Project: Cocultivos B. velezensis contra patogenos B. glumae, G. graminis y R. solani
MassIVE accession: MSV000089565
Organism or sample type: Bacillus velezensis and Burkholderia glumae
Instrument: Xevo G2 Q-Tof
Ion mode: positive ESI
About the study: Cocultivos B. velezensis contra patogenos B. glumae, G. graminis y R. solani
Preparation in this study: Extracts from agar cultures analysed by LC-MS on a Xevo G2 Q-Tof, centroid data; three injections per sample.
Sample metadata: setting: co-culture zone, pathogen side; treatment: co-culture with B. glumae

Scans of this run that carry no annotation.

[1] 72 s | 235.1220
1. 110.0741 [100%]
2. 93.0476 [26%]
3. 83.0619 [23%]
4. 82.0549 [15%]
5. 119.0750 [13%]
6. 70.0683 [10%]
7. 118.0680 [9%]
8. 81.0460 [8%]
9. 120.0806 [8%]
10. 103.0535 [6%]
11. 162.1058 [5%]
12. 95.0642 [5%]
13. 111.0748 [4%]
14. 121.0782 [3%]

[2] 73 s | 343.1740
1. 211.1474 [100%]
2. 97.0786 [45%]
3. 133.0342 [25%]
4. 87.0284 [12%]
5. 197.1314 [10%]
6. 109.0774 [8%]
7. 107.0527 [8%]
8. 212.1497 [7%]
9. 343.1692 [5%]
10. 103.0551 [5%]
11. 156.1420 [4%]
12. 153.0684 [4%]
13. 245.1310 [4%]
14. 123.0913 [3%]

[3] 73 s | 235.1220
1. 110.0739 [100%]
2. 93.0470 [26%]
3. 83.0632 [25%]
4. 119.0764 [12%]
5. 82.0549 [12%]
6. 81.0469 [11%]
7. 118.0658 [10%]
8. 111.0769 [8%]
9. 70.0681 [6%]
10. 91.0564 [6%]
11. 121.0422 [4%]
12. 162.1062 [4%]
13. 103.0577 [3%]
14. 137.0754 [3%]

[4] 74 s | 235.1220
1. 110.0737 [100%]
2. 83.0629 [20%]
3. 93.0457 [20%]
4. 82.0539 [16%]
5. 81.0477 [10%]
6. 119.0736 [10%]
7. 118.0648 [6%]
8. 70.0677 [5%]
9. 162.1055 [5%]
10. 103.0579 [4%]
11. 120.0806 [3%]
12. 111.0753 [3%]
13. 91.0565 [3%]
14. 235.1205 [3%]

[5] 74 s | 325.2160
1. 211.1479 [100%]
2. 97.0785 [91%]
3. 325.2169 [79%]
4. 109.0783 [11%]
5. 212.1504 [10%]
6. 123.0942 [7%]
7. 165.1414 [7%]
8. 110.0856 [6%]
9. 279.2089 [5%]
10. 98.0816 [4%]
11. 209.8771 [4%]
12. 237.1649 [3%]
13. 227.8857 [2%]
14. 95.0633 [2%]

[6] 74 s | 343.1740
1. 211.1479 [100%]
2. 97.0785 [53%]
3. 133.0333 [23%]
4. 87.0282 [16%]
5. 156.1381 [11%]
6. 343.1705 [11%]
7. 197.1319 [10%]
8. 212.1535 [8%]
9. 103.0573 [8%]
10. 153.0660 [6%]
11. 245.1319 [6%]
12. 107.0503 [5%]
13. 109.0785 [5%]
14. 79.0563 [4%]

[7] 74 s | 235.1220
1. 110.0741 [100%]
2. 93.0478 [26%]
3. 83.0626 [21%]
4. 82.0556 [13%]
5. 81.0477 [13%]
6. 119.0733 [11%]
7. 70.0681 [10%]
8. 111.0780 [7%]
9. 118.0702 [7%]
10. 95.0628 [5%]
11. 121.0428 [5%]
12. 162.1059 [3%]
13. 217.1124 [3%]
14. 103.0600 [2%]

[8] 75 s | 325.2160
1. 211.1478 [100%]
2. 97.0788 [81%]
3. 325.2156 [76%]
4. 109.0783 [14%]
5. 212.1500 [9%]
6. 165.1398 [7%]
7. 209.8770 [6%]
8. 123.0937 [6%]
9. 237.1631 [5%]
10. 110.0868 [4%]
11. 279.2090 [4%]
12. 98.0812 [3%]
13. 227.8882 [3%]
14. 70.0682 [2%]

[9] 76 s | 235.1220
1. 110.0739 [100%]
2. 93.0477 [22%]
3. 83.0627 [20%]
4. 82.0555 [14%]
5. 81.0460 [12%]
6. 119.0757 [9%]
7. 70.0687 [8%]
8. 91.0570 [7%]
9. 103.0571 [7%]
10. 111.0761 [5%]
11. 118.0673 [5%]
12. 162.1038 [4%]
13. 98.0616 [4%]
14. 104.0563 [3%]

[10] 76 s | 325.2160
1. 211.1473 [100%]
2. 325.2166 [75%]
3. 97.0785 [74%]
4. 109.0781 [14%]
5. 212.1500 [10%]
6. 209.8766 [7%]
7. 123.0940 [7%]
8. 165.1400 [6%]
9. 279.2094 [6%]
10. 237.1635 [5%]
11. 110.0841 [4%]
12. 227.8898 [4%]
13. 154.0738 [3%]
14. 98.0805 [3%]

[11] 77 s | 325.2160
1. 211.1482 [100%]
2. 325.2166 [77%]
3. 97.0788 [72%]
4. 209.8767 [13%]
5. 109.0789 [13%]
6. 123.0937 [9%]
7. 212.1519 [6%]
8. 165.1411 [6%]
9. 154.0757 [6%]
10. 227.8868 [5%]
11. 110.0859 [5%]
12. 70.0670 [4%]
13. 237.1654 [4%]
14. 279.2104 [4%]

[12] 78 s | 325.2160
1. 211.1480 [100%]
2. 97.0787 [79%]
3. 325.2164 [76%]
4. 209.8762 [19%]
5. 109.0788 [11%]
6. 212.1522 [10%]
7. 123.0958 [7%]
8. 237.1640 [7%]
9. 279.2070 [6%]
10. 165.1428 [5%]
11. 98.0830 [5%]
12. 70.0673 [4%]
13. 227.8889 [4%]
14. 110.0865 [3%]

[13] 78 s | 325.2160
1. 211.1479 [100%]
2. 97.0787 [76%]
3. 325.2154 [72%]
4. 209.8772 [19%]
5. 109.0797 [12%]
6. 227.8875 [9%]
7. 212.1492 [9%]
8. 165.1421 [7%]
9. 237.1638 [6%]
10. 95.0636 [5%]
11. 110.0850 [5%]
12. 123.0917 [4%]
13. 98.0774 [4%]
14. 70.0654 [4%]

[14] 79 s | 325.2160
1. 211.1483 [100%]
2. 97.0789 [89%]
3. 325.2165 [78%]
4. 209.8760 [27%]
5. 109.0770 [15%]
6. 212.1519 [10%]
7. 165.1430 [6%]
8. 110.0861 [6%]
9. 70.0677 [5%]
10. 227.8891 [5%]
11. 123.0933 [5%]
12. 279.2149 [5%]
13. 237.1600 [5%]
14. 98.0799 [5%]

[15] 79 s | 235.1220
1. 110.0733 [100%]
2. 93.0474 [21%]
3. 83.0627 [17%]
4. 82.0553 [12%]
5. 81.0468 [10%]
6. 118.0662 [10%]
7. 119.0730 [9%]
8. 70.0681 [6%]
9. 121.0401 [6%]
10. 91.0517 [5%]
11. 105.0719 [3%]
12. 111.0714 [3%]
13. 108.9535 [3%]
14. 122.0750 [3%]

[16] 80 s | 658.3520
1. 229.1577 [100%]
2. 227.1418 [48%]
3. 281.1544 [43%]
4. 271.1699 [40%]
5. 237.1255 [33%]
6. 170.1201 [26%]
7. 126.0936 [22%]
8. 154.0884 [20%]
9. 255.1381 [19%]
10. 299.1661 [18%]
11. 144.1035 [17%]
12. 209.1316 [15%]
13. 70.0682 [13%]
14. 82.0687 [13%]

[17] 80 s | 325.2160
1. 211.1481 [100%]
2. 325.2158 [81%]
3. 97.0781 [79%]
4. 209.8764 [28%]
5. 109.0799 [14%]
6. 110.0841 [11%]
7. 165.1412 [10%]
8. 227.8882 [9%]
9. 123.0967 [9%]
10. 212.1477 [9%]
11. 137.0685 [6%]
12. 237.1632 [5%]
13. 210.8791 [5%]
14. 111.0931 [5%]

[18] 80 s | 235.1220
1. 110.0738 [100%]
2. 93.0473 [22%]
3. 83.0637 [20%]
4. 119.0745 [16%]
5. 81.0471 [14%]
6. 82.0549 [11%]
7. 111.0760 [8%]
8. 118.0684 [8%]
9. 120.0839 [7%]
10. 91.0560 [6%]
11. 162.1080 [5%]
12. 103.0582 [4%]
13. 94.0562 [4%]
14. 70.0686 [4%]

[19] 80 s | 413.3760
1. 140.1095 [100%]
2. 296.2969 [65%]
3. 297.3010 [14%]
4. 326.3076 [14%]
5. 158.1203 [10%]
6. 141.1125 [5%]
7. 122.0986 [5%]
8. 327.3125 [2%]
9. 112.1141 [2%]
10. 298.2942 [1%]
11. 256.2663 [1%]
12. 175.1445 [1%]
13. 308.2989 [1%]
14. 157.1389 [1%]

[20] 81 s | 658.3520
1. 229.1573 [100%]
2. 227.1430 [46%]
3. 271.1687 [40%]
4. 154.0897 [32%]
5. 281.1538 [30%]
6. 237.1294 [25%]
7. 299.1632 [24%]
8. 255.1361 [22%]
9. 70.0677 [21%]
10. 126.0966 [20%]
11. 170.1171 [17%]
12. 82.0677 [14%]
13. 183.1170 [14%]
14. 230.1620 [12%]

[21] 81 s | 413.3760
1. 100.0783 [100%]
2. 140.1099 [85%]
3. 296.2982 [45%]
4. 88.0789 [16%]
5. 97.0914 [14%]
6. 70.0679 [13%]
7. 72.0836 [12%]
8. 82.0678 [10%]
9. 326.3092 [10%]
10. 297.3014 [9%]
11. 158.1204 [8%]
12. 141.1124 [6%]
13. 96.0829 [5%]
14. 122.0990 [4%]

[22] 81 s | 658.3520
1. 229.1560 [100%]
2. 281.1495 [53%]
3. 271.1642 [45%]
4. 126.0944 [40%]
5. 227.1427 [40%]
6. 170.1170 [39%]
7. 237.1280 [39%]
8. 255.1381 [38%]
9. 144.1049 [32%]
10. 154.0905 [25%]
11. 209.1323 [24%]
12. 211.1102 [24%]
13. 70.0685 [22%]
14. 299.1655 [21%]

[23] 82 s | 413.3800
1. 140.1098 [100%]
2. 296.2973 [76%]
3. 326.3076 [18%]
4. 297.3011 [17%]
5. 158.1214 [11%]
6. 141.1126 [8%]
7. 327.3100 [2%]
8. 122.0994 [2%]
9. 256.2595 [2%]
10. 298.3000 [2%]
11. 413.3768 [2%]
12. 308.2949 [1%]

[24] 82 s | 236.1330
1. 110.0743 [100%]
2. 120.0840 [66%]
3. 119.0746 [42%]
4. 93.0481 [39%]
5. 118.0677 [33%]
6. 83.0634 [27%]
7. 103.0568 [24%]
8. 91.0574 [23%]
9. 81.0467 [15%]
10. 82.0550 [14%]
11. 79.0571 [11%]
12. 104.0627 [10%]
13. 95.0603 [10%]
14. 121.0851 [9%]

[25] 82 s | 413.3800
1. 100.0783 [100%]
2. 140.1098 [85%]
3. 296.2999 [49%]
4. 97.0910 [17%]
5. 88.0788 [16%]
6. 72.0842 [12%]
7. 70.0674 [11%]
8. 158.1206 [10%]
9. 326.3107 [10%]
10. 82.0675 [10%]
11. 297.3029 [8%]
12. 141.1120 [7%]
13. 96.0842 [5%]
14. 101.0814 [4%]

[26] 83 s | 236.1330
1. 120.0828 [100%]
2. 110.0731 [70%]
3. 103.0569 [46%]
4. 119.0752 [32%]
5. 118.0673 [26%]
6. 93.0461 [16%]
7. 83.0632 [16%]
8. 91.0553 [14%]
9. 82.0564 [10%]
10. 70.0672 [10%]
11. 81.0462 [7%]
12. 121.0886 [6%]
13. 104.0573 [6%]
14. 154.0740 [5%]

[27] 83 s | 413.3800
1. 140.1087 [100%]
2. 296.2961 [63%]
3. 297.3010 [22%]
4. 326.3038 [17%]
5. 158.1162 [12%]
6. 141.1129 [7%]
7. 327.3136 [6%]
8. 122.0975 [4%]
9. 175.1427 [4%]
10. 156.1442 [3%]
11. 158.1255 [3%]
12. 308.2938 [3%]
13. 123.0850 [3%]
14. 142.1129 [2%]

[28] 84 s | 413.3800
1. 100.0785 [100%]
2. 140.1092 [87%]
3. 296.2984 [49%]
4. 70.0680 [27%]
5. 88.0775 [20%]
6. 97.0909 [17%]
7. 158.1192 [14%]
8. 326.3101 [14%]
9. 82.0681 [12%]
10. 72.0836 [10%]
11. 141.1122 [9%]
12. 95.0907 [7%]
13. 156.1409 [7%]
14. 101.0795 [5%]

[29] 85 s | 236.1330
1. 110.0731 [100%]
2. 120.0826 [92%]
3. 119.0763 [63%]
4. 118.0669 [47%]
5. 103.0567 [46%]
6. 83.0628 [38%]
7. 91.0561 [33%]
8. 93.0475 [29%]
9. 81.0477 [14%]
10. 82.0564 [13%]
11. 104.0603 [11%]
12. 70.0704 [10%]
13. 132.0448 [9%]
14. 162.1033 [8%]

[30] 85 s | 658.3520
1. 229.1590 [100%]
2. 227.1436 [46%]
3. 126.0933 [40%]
4. 271.1694 [38%]
5. 281.1521 [35%]
6. 299.1622 [31%]
7. 154.0906 [28%]
8. 170.1214 [25%]
9. 82.0667 [23%]
10. 209.1337 [20%]
11. 255.1406 [19%]
12. 70.0672 [17%]
13. 183.1166 [17%]
14. 144.1058 [16%]

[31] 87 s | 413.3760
1. 140.1094 [100%]
2. 100.0780 [79%]
3. 70.0677 [57%]
4. 296.2989 [38%]
5. 88.0777 [35%]
6. 97.0916 [22%]
7. 156.1455 [22%]
8. 72.0833 [18%]
9. 158.1224 [16%]
10. 82.0674 [14%]
11. 149.0245 [10%]
12. 96.0817 [10%]
13. 85.0926 [10%]
14. 95.0883 [9%]

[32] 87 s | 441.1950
1. 331.2207 [100%]
2. 332.2209 [26%]
3. 174.1304 [24%]
4. 301.1727 [13%]
5. 315.1925 [10%]
6. 111.0568 [9%]
7. 275.1560 [9%]
8. 132.0828 [8%]
9. 156.1425 [6%]
10. 278.2136 [6%]
11. 441.1910 [6%]
12. 347.8182 [5%]
13. 343.2187 [5%]
14. 175.1323 [4%]

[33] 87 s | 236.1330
1. 110.0743 [100%]
2. 119.0745 [83%]
3. 118.0686 [59%]
4. 93.0474 [32%]
5. 83.0649 [26%]
6. 120.0807 [26%]
7. 91.0565 [17%]
8. 82.0536 [14%]
9. 94.0514 [10%]
10. 162.1065 [10%]
11. 105.0741 [10%]
12. 118.9766 [9%]
13. 103.0561 [9%]
14. 224.0880 [7%]

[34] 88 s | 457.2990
1. 174.1315 [100%]
2. 111.0576 [48%]
3. 284.1790 [20%]
4. 175.1329 [10%]
5. 442.2765 [10%]
6. 134.0963 [6%]
7. 132.0850 [6%]
8. 331.2286 [5%]
9. 441.2708 [5%]
10. 135.0752 [4%]
11. 112.0615 [4%]
12. 285.1825 [4%]
13. 131.0766 [3%]
14. 159.1048 [3%]

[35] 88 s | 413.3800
1. 156.1415 [100%]
2. 140.1086 [57%]
3. 100.0790 [50%]
4. 70.0697 [38%]
5. 72.0835 [22%]
6. 97.0914 [21%]
7. 254.1460 [20%]
8. 95.0896 [20%]
9. 156.0884 [15%]
10. 164.0882 [15%]
11. 88.0814 [15%]
12. 108.9785 [12%]
13. 296.0087 [12%]
14. 82.0672 [11%]

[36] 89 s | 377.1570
1. 245.1321 [100%]
2. 97.0783 [35%]
3. 103.0569 [32%]
4. 133.0335 [31%]
5. 107.0498 [13%]
6. 377.1517 [13%]
7. 87.0289 [11%]
8. 246.1368 [10%]
9. 110.0880 [7%]
10. 156.1380 [7%]
11. 79.0586 [6%]
12. 131.0500 [5%]
13. 212.0802 [4%]
14. 122.0582 [3%]

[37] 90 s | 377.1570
1. 245.1330 [100%]
2. 97.0789 [43%]
3. 133.0360 [38%]
4. 103.0561 [26%]
5. 246.1366 [16%]
6. 87.0285 [13%]
7. 107.0543 [12%]
8. 131.0531 [6%]
9. 95.0649 [6%]
10. 153.0608 [6%]
11. 77.0423 [5%]
12. 96.0837 [5%]
13. 199.1324 [5%]
14. 217.9645 [4%]

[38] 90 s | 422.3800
1. 326.3095 [100%]
2. 97.0778 [98%]
3. 422.3773 [72%]
4. 88.0797 [39%]
5. 135.0794 [28%]
6. 219.9807 [26%]
7. 144.0409 [24%]
8. 136.0855 [19%]
9. 98.0821 [18%]
10. 149.1102 [16%]
11. 109.1068 [16%]
12. 175.0788 [14%]
13. 282.0349 [14%]
14. 292.0428 [12%]

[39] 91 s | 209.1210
1. 107.0522 [100%]
2. 77.0412 [15%]
3. 135.0827 [12%]
4. 95.0528 [7%]
5. 108.0546 [5%]
6. 91.0568 [4%]
7. 79.0593 [3%]
8. 119.0530 [1%]
9. 136.0901 [1%]
10. 98.0617 [1%]
11. 120.0606 [1%]
12. 115.0592 [1%]

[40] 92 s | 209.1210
1. 107.0520 [100%]
2. 135.0834 [19%]
3. 77.0416 [14%]
4. 95.0516 [10%]
5. 91.0556 [4%]
6. 79.0579 [4%]
7. 108.0567 [3%]
8. 119.0557 [2%]
9. 115.0553 [2%]
10. 94.0656 [2%]
11. 78.0468 [2%]
12. 107.0062 [1%]
13. 120.0598 [1%]
14. 136.0843 [1%]

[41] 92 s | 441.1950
1. 105.0727 [100%]
2. 100.0779 [76%]
3. 140.1095 [65%]
4. 133.0685 [55%]
5. 441.1959 [53%]
6. 141.1129 [28%]
7. 115.0587 [21%]
8. 101.0806 [21%]
9. 211.0428 [19%]
10. 135.0833 [18%]
11. 103.0578 [17%]
12. 70.0666 [16%]
13. 193.0350 [16%]
14. 173.1005 [14%]

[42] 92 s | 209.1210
1. 107.0518 [100%]
2. 135.0825 [17%]
3. 77.0407 [16%]
4. 95.0509 [11%]
5. 108.0568 [6%]
6. 79.0553 [5%]
7. 91.0578 [5%]
8. 115.0528 [3%]
9. 92.0549 [2%]
10. 107.0900 [1%]
11. 119.0512 [1%]
12. 78.0412 [1%]
13. 79.0199 [1%]
14. 110.0908 [1%]

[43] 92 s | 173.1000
1. 91.0559 [100%]
2. 144.0848 [60%]
3. 117.0624 [50%]
4. 130.0686 [44%]
5. 115.0550 [38%]
6. 127.0610 [28%]
7. 105.0679 [24%]
8. 78.0530 [23%]
9. 144.0613 [23%]
10. 89.0414 [20%]
11. 145.0733 [20%]
12. 133.0559 [19%]
13. 118.0713 [19%]
14. 104.0521 [18%]

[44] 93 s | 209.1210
1. 107.0516 [100%]
2. 135.0847 [15%]
3. 77.0421 [13%]
4. 95.0526 [12%]
5. 108.0537 [5%]
6. 79.0584 [4%]
7. 115.0573 [2%]
8. 91.0579 [2%]
9. 105.0734 [2%]
10. 78.9868 [2%]
11. 94.0695 [2%]
12. 136.0841 [2%]
13. 117.0584 [1%]
14. 89.0441 [1%]

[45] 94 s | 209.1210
1. 107.0529 [100%]
2. 135.0829 [19%]
3. 77.0407 [19%]
4. 95.0532 [8%]
5. 78.9873 [8%]
6. 108.0520 [6%]
7. 120.0593 [6%]
8. 130.0687 [6%]
9. 79.0519 [6%]
10. 78.1077 [4%]
11. 155.0755 [4%]
12. 154.0711 [3%]
13. 84.9606 [3%]
14. 96.9669 [3%]

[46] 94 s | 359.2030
1. 211.1473 [100%]
2. 359.2006 [87%]
3. 97.0790 [70%]
4. 103.0565 [58%]
5. 245.1337 [19%]
6. 107.0522 [17%]
7. 79.0569 [13%]
8. 212.1502 [11%]
9. 109.0794 [10%]
10. 153.0665 [9%]
11. 110.0868 [7%]
12. 131.0538 [7%]
13. 165.1424 [7%]
14. 246.1341 [4%]

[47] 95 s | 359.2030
1. 211.1476 [100%]
2. 359.2004 [84%]
3. 97.0786 [53%]
4. 103.0571 [50%]
5. 245.1323 [19%]
6. 107.0520 [13%]
7. 212.1505 [11%]
8. 109.0781 [11%]
9. 153.0684 [10%]
10. 79.0563 [9%]
11. 131.0518 [9%]
12. 110.0859 [5%]
13. 77.0415 [5%]
14. 98.0826 [4%]

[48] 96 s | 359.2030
1. 211.1467 [100%]
2. 359.1994 [97%]
3. 245.1314 [23%]
4. 153.0681 [10%]
5. 212.1528 [7%]
6. 131.0503 [6%]
7. 109.0793 [5%]
8. 103.0572 [5%]
9. 313.1949 [4%]
10. 165.1423 [4%]
11. 246.1361 [3%]
12. 199.1247 [3%]
13. 123.0976 [3%]
14. 125.0715 [3%]

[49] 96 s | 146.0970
1. 130.0674 [100%]
2. 91.0571 [96%]
3. 117.0607 [57%]
4. 62.9323 [48%]
5. 77.0419 [46%]
6. 128.0563 [46%]
7. 103.0566 [31%]
8. 91.0505 [24%]
9. 104.0514 [21%]
10. 64.9297 [20%]
11. 103.9554 [19%]
12. 74.0204 [15%]
13. 131.0760 [14%]
14. 77.0295 [11%]

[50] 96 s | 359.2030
1. 211.1486 [100%]
2. 359.2017 [91%]
3. 97.0788 [61%]
4. 103.0567 [55%]
5. 245.1327 [19%]
6. 107.0519 [15%]
7. 79.0567 [11%]
8. 109.0789 [11%]
9. 153.0694 [9%]
10. 212.1494 [8%]
11. 131.0529 [7%]
12. 165.1421 [6%]
13. 77.0416 [6%]
14. 104.0603 [5%]

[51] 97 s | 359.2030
1. 211.1471 [100%]
2. 359.1993 [91%]
3. 245.1313 [23%]
4. 212.1502 [8%]
5. 153.0685 [7%]
6. 109.0788 [5%]
7. 103.0572 [4%]
8. 165.1405 [4%]
9. 246.1354 [4%]
10. 131.0527 [3%]
11. 313.1928 [3%]
12. 167.0822 [3%]
13. 123.0946 [3%]
14. 194.0717 [2%]

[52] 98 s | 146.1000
1. 130.0675 [100%]
2. 91.0560 [75%]
3. 131.0766 [45%]
4. 77.0419 [40%]
5. 62.9328 [26%]
6. 117.0677 [16%]
7. 105.9591 [13%]
8. 128.0581 [12%]
9. 62.9212 [11%]
10. 103.0581 [10%]
11. 78.0490 [10%]
12. 120.0827 [10%]
13. 93.0583 [9%]
14. 100.0259 [9%]

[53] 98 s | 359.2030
1. 211.1476 [100%]
2. 359.2017 [87%]
3. 97.0787 [66%]
4. 103.0570 [54%]
5. 245.1343 [24%]
6. 107.0518 [17%]
7. 109.0786 [13%]
8. 212.1506 [10%]
9. 153.0698 [9%]
10. 79.0569 [8%]
11. 131.0502 [7%]
12. 98.0823 [4%]
13. 110.0842 [4%]
14. 313.1976 [4%]

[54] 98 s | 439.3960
1. 100.0782 [100%]
2. 140.1128 [96%]
3. 70.0672 [82%]
4. 181.0954 [42%]
5. 322.3171 [34%]
6. 97.0888 [30%]
7. 72.0836 [26%]
8. 171.1107 [23%]
9. 141.1047 [15%]
10. 158.1217 [12%]
11. 249.1827 [11%]
12. 122.0767 [10%]
13. 89.0843 [10%]
14. 96.0860 [9%]

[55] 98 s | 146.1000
1. 130.0682 [100%]
2. 91.0562 [39%]
3. 128.0660 [31%]
4. 131.0741 [30%]
5. 103.0538 [28%]
6. 77.0422 [18%]
7. 114.0424 [14%]
8. 106.0664 [14%]
9. 103.9615 [13%]
10. 62.9290 [12%]
11. 104.0595 [11%]
12. 128.0459 [9%]
13. 105.9574 [9%]
14. 64.9314 [8%]

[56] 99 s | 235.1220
1. 110.0739 [100%]
2. 93.0474 [34%]
3. 88.0244 [21%]
4. 81.0475 [20%]
5. 82.0549 [20%]
6. 116.0536 [15%]
7. 83.0636 [10%]
8. 70.0672 [9%]
9. 119.0764 [8%]
10. 162.1069 [7%]
11. 103.0572 [7%]
12. 95.0643 [5%]
13. 105.0697 [5%]
14. 135.0957 [4%]

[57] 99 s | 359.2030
1. 211.1475 [100%]
2. 359.2006 [94%]
3. 97.0786 [62%]
4. 103.0564 [50%]
5. 245.1324 [21%]
6. 107.0519 [20%]
7. 109.0783 [12%]
8. 212.1504 [9%]
9. 79.0570 [8%]
10. 153.0681 [8%]
11. 131.0508 [8%]
12. 110.0871 [5%]
13. 77.0395 [5%]
14. 104.0611 [4%]

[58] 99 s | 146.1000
1. 130.0672 [100%]
2. 91.0579 [54%]
3. 131.0726 [43%]
4. 62.9311 [40%]
5. 64.9285 [40%]
6. 103.0571 [30%]
7. 77.0419 [29%]
8. 78.0488 [12%]
9. 103.9593 [12%]
10. 128.0552 [10%]
11. 102.0354 [10%]
12. 123.0208 [10%]
13. 62.9957 [9%]
14. 127.0668 [8%]

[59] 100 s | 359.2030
1. 359.1992 [100%]
2. 211.1471 [97%]
3. 245.1318 [21%]
4. 212.1496 [11%]
5. 153.0706 [8%]
6. 103.0573 [6%]
7. 109.0774 [6%]
8. 199.1282 [5%]
9. 246.1340 [4%]
10. 165.1428 [3%]
11. 320.2346 [3%]
12. 131.0522 [3%]
13. 313.1940 [3%]
14. 194.0770 [3%]

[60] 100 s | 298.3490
1. 298.3511 [100%]
2. 158.1937 [30%]
3. 186.2247 [27%]
4. 116.0572 [4%]
5. 151.9432 [4%]
6. 184.2090 [3%]
7. 112.1108 [3%]
8. 187.2235 [3%]
9. 156.1779 [3%]
10. 149.9474 [3%]
11. 121.0833 [2%]
12. 153.1018 [2%]
13. 130.0719 [2%]
14. 184.0770 [1%]

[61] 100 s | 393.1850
1. 245.1320 [100%]
2. 393.1869 [76%]
3. 103.0569 [69%]
4. 97.0786 [37%]
5. 107.0516 [29%]
6. 246.1349 [20%]
7. 109.0796 [16%]
8. 153.0692 [15%]
9. 79.0583 [10%]
10. 131.0517 [10%]
11. 155.0798 [7%]
12. 104.0590 [7%]
13. 77.0416 [7%]
14. 110.0829 [7%]

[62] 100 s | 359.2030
1. 211.1474 [100%]
2. 359.2017 [89%]
3. 97.0787 [58%]
4. 103.0562 [43%]
5. 245.1317 [23%]
6. 107.0522 [19%]
7. 109.0785 [18%]
8. 79.0562 [10%]
9. 212.1502 [9%]
10. 153.0692 [8%]
11. 131.0522 [7%]
12. 110.0853 [5%]
13. 77.0422 [5%]
14. 98.0801 [4%]

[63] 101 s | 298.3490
1. 298.3511 [100%]
2. 158.1935 [34%]
3. 186.2244 [32%]
4. 187.2268 [7%]
5. 159.1994 [2%]
6. 156.1806 [2%]
7. 184.2093 [2%]
8. 149.9464 [1%]
9. 116.0519 [1%]
10. 136.0765 [1%]
11. 117.0518 [1%]
12. 171.9782 [1%]
13. 156.1626 [1%]
14. 169.0439 [1%]

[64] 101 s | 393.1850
1. 245.1335 [100%]
2. 393.1852 [85%]
3. 103.0577 [75%]
4. 97.0789 [40%]
5. 107.0513 [20%]
6. 246.1380 [19%]
7. 109.0778 [18%]
8. 79.0574 [14%]
9. 131.0508 [13%]
10. 153.0688 [12%]
11. 77.0416 [9%]
12. 95.0595 [7%]
13. 147.0516 [6%]
14. 104.0600 [6%]

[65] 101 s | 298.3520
1. 298.3490 [100%]
2. 186.2250 [37%]
3. 158.1922 [25%]
4. 187.2278 [3%]
5. 156.1756 [2%]
6. 159.1968 [1%]
7. 184.2098 [1%]
8. 143.0847 [1%]
9. 207.8860 [1%]
10. 168.1039 [1%]
11. 126.0507 [1%]
12. 158.0965 [1%]
13. 167.0866 [1%]
14. 179.9894 [1%]

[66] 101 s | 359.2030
1. 211.1481 [100%]
2. 359.2011 [83%]
3. 97.0790 [54%]
4. 103.0575 [40%]
5. 245.1326 [26%]
6. 107.0520 [15%]
7. 212.1500 [11%]
8. 109.0782 [10%]
9. 131.0527 [8%]
10. 79.0575 [7%]
11. 154.0765 [6%]
12. 153.0681 [6%]
13. 194.0717 [6%]
14. 313.1956 [6%]

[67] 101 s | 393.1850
1. 245.1328 [100%]
2. 103.0567 [87%]
3. 393.1842 [80%]
4. 97.0784 [43%]
5. 107.0527 [20%]
6. 153.0698 [14%]
7. 131.0505 [14%]
8. 109.0797 [12%]
9. 110.0860 [10%]
10. 246.1349 [9%]
11. 302.1265 [9%]
12. 105.0721 [6%]
13. 147.0479 [6%]
14. 77.0414 [6%]

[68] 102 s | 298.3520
1. 298.3510 [100%]
2. 186.2244 [45%]
3. 158.1933 [31%]
4. 159.1947 [6%]
5. 187.2266 [5%]
6. 184.2085 [5%]
7. 156.1763 [3%]
8. 167.9934 [2%]
9. 154.0725 [1%]
10. 184.1101 [1%]
11. 116.0585 [1%]
12. 77.0444 [1%]
13. 143.0808 [1%]
14. 185.0883 [1%]

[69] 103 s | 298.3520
1. 298.3486 [100%]
2. 186.2227 [34%]
3. 158.1936 [28%]
4. 184.2097 [5%]
5. 187.2272 [4%]
6. 179.9906 [2%]
7. 140.1118 [2%]
8. 141.0753 [2%]
9. 183.0641 [2%]
10. 117.0627 [2%]
11. 194.9117 [2%]
12. 156.0808 [2%]
13. 111.0594 [2%]
14. 199.0943 [2%]

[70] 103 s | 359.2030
1. 359.2013 [100%]
2. 211.1473 [100%]
3. 97.0781 [63%]
4. 103.0559 [57%]
5. 245.1339 [19%]
6. 107.0513 [19%]
7. 109.0797 [14%]
8. 79.0564 [12%]
9. 212.1499 [10%]
10. 104.0621 [10%]
11. 123.0966 [10%]
12. 110.0881 [8%]
13. 165.1427 [8%]
14. 199.1219 [6%]

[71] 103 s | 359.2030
1. 211.1474 [100%]
2. 359.1992 [90%]
3. 97.0785 [55%]
4. 103.0563 [49%]
5. 245.1337 [29%]
6. 109.0781 [22%]
7. 153.0686 [20%]
8. 107.0522 [20%]
9. 212.1512 [13%]
10. 79.0570 [12%]
11. 110.0849 [12%]
12. 131.0515 [9%]
13. 98.0807 [8%]
14. 174.1312 [5%]

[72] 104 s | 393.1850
1. 229.9193 [100%]
2. 171.9429 [33%]
3. 245.1325 [28%]
4. 247.9271 [17%]
5. 103.0569 [14%]
6. 97.0771 [12%]
7. 393.1818 [12%]
8. 165.9742 [10%]
9. 225.1544 [6%]
10. 107.0513 [5%]
11. 109.0783 [5%]
12. 228.9080 [5%]
13. 131.0502 [4%]
14. 189.9538 [4%]

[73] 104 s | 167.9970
1. 135.0164 [100%]
2. 136.0232 [34%]
3. 109.0124 [26%]
4. 108.0055 [18%]
5. 124.0240 [18%]
6. 167.9961 [17%]
7. 110.0200 [7%]
8. 92.0515 [4%]
9. 134.0074 [4%]
10. 90.0363 [3%]
11. 137.0105 [2%]
12. 91.0451 [2%]
13. 137.0278 [2%]
14. 106.9972 [2%]

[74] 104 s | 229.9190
1. 105.0723 [100%]
2. 103.0557 [25%]
3. 79.0560 [13%]
4. 213.1080 [5%]
5. 167.0654 [5%]
6. 166.9916 [5%]
7. 144.0806 [4%]
8. 143.0756 [4%]
9. 140.0528 [4%]
10. 77.0397 [4%]
11. 171.0973 [3%]
12. 145.0920 [3%]
13. 141.0531 [3%]
14. 70.0700 [3%]

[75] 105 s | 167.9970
1. 135.0164 [100%]
2. 136.0232 [39%]
3. 109.0129 [38%]
4. 124.0247 [21%]
5. 108.0050 [20%]
6. 167.9972 [16%]
7. 77.0409 [12%]
8. 110.0194 [11%]
9. 80.0520 [9%]
10. 92.0522 [7%]
11. 90.0364 [6%]
12. 137.0164 [4%]
13. 134.0072 [4%]
14. 65.0407 [3%]

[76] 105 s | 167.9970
1. 135.0165 [100%]
2. 136.0233 [41%]
3. 109.0129 [35%]
4. 124.0239 [20%]
5. 167.9970 [20%]
6. 108.0055 [20%]
7. 110.0200 [8%]
8. 134.0077 [4%]
9. 137.0123 [4%]
10. 92.0531 [4%]
11. 90.0363 [3%]
12. 137.0262 [3%]
13. 91.0429 [3%]
14. 106.9974 [1%]

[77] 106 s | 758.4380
1. 229.1589 [100%]
2. 170.1209 [62%]
3. 197.1296 [29%]
4. 179.1201 [27%]
5. 225.1284 [22%]
6. 207.1169 [21%]
7. 670.3802 [20%]
8. 120.0839 [16%]
9. 198.1165 [14%]
10. 372.1969 [13%]
11. 138.0940 [12%]
12. 180.1043 [10%]
13. 634.3683 [10%]
14. 295.1636 [8%]

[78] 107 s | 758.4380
1. 229.1571 [100%]
2. 170.1212 [59%]
3. 197.1314 [29%]
4. 207.1158 [29%]
5. 179.1220 [28%]
6. 670.3865 [24%]
7. 180.1086 [23%]
8. 372.1971 [16%]
9. 181.1373 [16%]
10. 120.0825 [15%]
11. 225.1281 [15%]
12. 198.1140 [13%]
13. 217.1381 [11%]
14. 354.1841 [10%]

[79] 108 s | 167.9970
1. 135.0162 [100%]
2. 136.0227 [34%]
3. 109.0131 [30%]
4. 124.0243 [18%]
5. 167.9963 [18%]
6. 108.0055 [18%]
7. 110.0198 [9%]
8. 134.0089 [4%]
9. 92.0519 [3%]
10. 90.0363 [3%]
11. 137.0122 [3%]
12. 137.0284 [2%]
13. 91.0426 [2%]
14. 111.0100 [2%]

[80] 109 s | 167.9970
1. 135.0162 [100%]
2. 136.0234 [44%]
3. 109.0129 [23%]
4. 108.0055 [19%]
5. 124.0236 [18%]
6. 167.9964 [17%]
7. 110.0197 [6%]
8. 92.0531 [5%]
9. 137.0167 [4%]
10. 134.0070 [4%]
11. 90.0364 [4%]
12. 91.0453 [2%]
13. 138.0188 [2%]
14. 166.0620 [1%]

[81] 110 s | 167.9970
1. 135.0161 [100%]
2. 109.0118 [40%]
3. 136.0227 [29%]
4. 108.0044 [21%]
5. 124.0258 [15%]
6. 167.9943 [13%]
7. 110.0174 [12%]
8. 77.0417 [11%]
9. 80.0521 [11%]
10. 92.0538 [9%]
11. 90.0370 [9%]
12. 134.0100 [6%]
13. 65.0418 [6%]
14. 91.0503 [3%]

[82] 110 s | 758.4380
1. 229.1573 [100%]
2. 170.1206 [51%]
3. 179.1205 [30%]
4. 634.3700 [23%]
5. 197.1278 [23%]
6. 120.0831 [22%]
7. 225.1272 [20%]
8. 670.3940 [19%]
9. 207.1171 [18%]
10. 372.1954 [18%]
11. 180.1237 [17%]
12. 138.0942 [14%]
13. 181.1382 [13%]
14. 208.1236 [13%]

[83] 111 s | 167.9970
1. 135.0162 [100%]
2. 136.0253 [35%]
3. 109.0143 [33%]
4. 108.0031 [30%]
5. 167.9961 [26%]
6. 92.0507 [26%]
7. 124.0233 [25%]
8. 110.0186 [16%]
9. 80.0510 [12%]
10. 134.0076 [9%]
11. 65.0415 [7%]
12. 77.0409 [7%]
13. 106.0672 [7%]
14. 136.0068 [5%]

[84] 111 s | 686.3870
1. 229.1585 [100%]
2. 227.1419 [49%]
3. 237.1252 [33%]
4. 327.1976 [22%]
5. 299.1978 [22%]
6. 209.1299 [21%]
7. 255.1361 [16%]
8. 198.1523 [16%]
9. 126.0953 [15%]
10. 70.0695 [14%]
11. 283.1692 [12%]
12. 309.1903 [12%]
13. 230.1653 [12%]
14. 183.1128 [12%]

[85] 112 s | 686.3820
1. 229.1572 [100%]
2. 227.1438 [72%]
3. 237.1272 [46%]
4. 299.2008 [38%]
5. 255.1388 [36%]
6. 209.1291 [30%]
7. 126.0944 [28%]
8. 211.1037 [28%]
9. 327.1947 [24%]
10. 230.1644 [17%]
11. 154.0896 [15%]
12. 309.1891 [13%]
13. 182.1213 [12%]
14. 70.0678 [12%]

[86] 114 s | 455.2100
1. 174.1299 [100%]
2. 287.1597 [40%]
3. 132.0813 [15%]
4. 288.1600 [13%]
5. 175.1339 [10%]
6. 144.0868 [9%]
7. 343.2203 [8%]
8. 159.1085 [8%]
9. 126.1296 [7%]
10. 442.2807 [6%]
11. 310.2321 [6%]
12. 292.2249 [5%]
13. 117.0640 [4%]
14. 133.0650 [4%]

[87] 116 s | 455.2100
1. 174.1312 [100%]
2. 287.1574 [86%]
3. 132.0830 [31%]
4. 343.2234 [17%]
5. 175.1319 [14%]
6. 439.2506 [9%]
7. 125.0657 [8%]
8. 288.1695 [8%]
9. 158.0939 [7%]
10. 145.0778 [7%]
11. 344.2328 [6%]
12. 272.1301 [6%]
13. 399.2190 [6%]
14. 425.2351 [5%]

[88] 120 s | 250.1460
1. 167.9953 [100%]
2. 135.0163 [46%]
3. 166.9873 [21%]
4. 136.0252 [20%]
5. 124.0235 [13%]
6. 179.9956 [12%]
7. 165.9756 [11%]
8. 83.0638 [9%]
9. 123.0176 [9%]
10. 110.0236 [7%]
11. 149.9081 [7%]
12. 109.0131 [6%]
13. 208.0272 [6%]
14. 144.0806 [5%]

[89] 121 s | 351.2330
1. 158.0984 [100%]
2. 336.2178 [97%]
3. 315.1911 [80%]
4. 186.1298 [74%]
5. 171.1077 [60%]
6. 272.6948 [49%]
7. 307.1694 [46%]
8. 184.1145 [45%]
9. 157.0916 [42%]
10. 178.1127 [36%]
11. 321.1876 [36%]
12. 343.2153 [36%]
13. 308.1835 [34%]
14. 328.7041 [32%]

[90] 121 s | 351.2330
1. 158.0993 [100%]
2. 171.1068 [54%]
3. 336.7151 [51%]
4. 186.1314 [46%]
5. 336.2129 [42%]
6. 315.6935 [40%]
7. 315.1967 [26%]
8. 316.1895 [25%]
9. 343.2157 [24%]
10. 328.1983 [23%]
11. 300.1587 [22%]
12. 321.1904 [20%]
13. 313.1736 [18%]
14. 324.2125 [18%]

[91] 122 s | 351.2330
1. 158.0999 [100%]
2. 171.1071 [82%]
3. 328.1972 [77%]
4. 336.2085 [58%]
5. 186.1313 [54%]
6. 307.1700 [35%]
7. 294.1563 [32%]
8. 315.6890 [30%]
9. 300.1651 [30%]
10. 198.1270 [28%]
11. 295.1716 [26%]
12. 315.1941 [25%]
13. 313.6750 [23%]
14. 273.1915 [23%]
